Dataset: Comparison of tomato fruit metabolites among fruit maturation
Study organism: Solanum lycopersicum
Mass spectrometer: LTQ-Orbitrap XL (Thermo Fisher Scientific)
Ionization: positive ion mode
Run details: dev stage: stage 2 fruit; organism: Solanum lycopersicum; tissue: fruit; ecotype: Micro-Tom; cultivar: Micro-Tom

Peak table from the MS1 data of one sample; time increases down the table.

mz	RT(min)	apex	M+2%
121.122	0.37	7.7e5	-
201.008	0.40	3.8e5	-
102.091	0.43	8.5e5	-
121.122	0.43	8.0e5	-
103.112	0.47	4.2e5	-
103.112	0.60	4.2e5	-
170.066	0.66	1.5e6	-
110.009	0.70	3.0e7	18
156.014	0.70	3.8e6	17
167.013	0.70	2.6e6	-
382.928	0.70	1.0e6	-
423.955	0.70	8.1e5	-
258.997	0.70	7.9e5	-
268.948	0.70	7.6e5	-
384.926	0.70	5.7e5	-
383.929	0.70	4.6e5	-
309.974	0.70	4.4e5	-
151.035	0.72	4.4e7	15
170.066	0.72	1.8e7	13
223.989	0.72	1.3e7	30
125.986	0.72	5.6e6	-
152.036	0.72	5.5e6	6
111.009	0.72	4.7e6	3
265.015	0.72	4.7e6	26
128.019	0.72	4.4e6	16
129.040	0.72	4.3e6	14
239.966	0.72	3.8e6	14
284.046	0.72	2.9e6	29
242.000	0.72	2.7e6	28
243.020	0.72	2.1e6	31
123.040	0.72	1.5e6	13
200.973	0.72	1.3e6	28
198.940	0.72	1.3e6	-
189.097	0.72	1.1e6	11
102.034	0.72	1.1e6	-
182.962	0.72	9.5e5	-
171.992	0.72	9.2e5	-
147.050	0.72	9.1e5	15
175.045	0.72	8.7e5	13
114.988	0.72	8.3e5	14
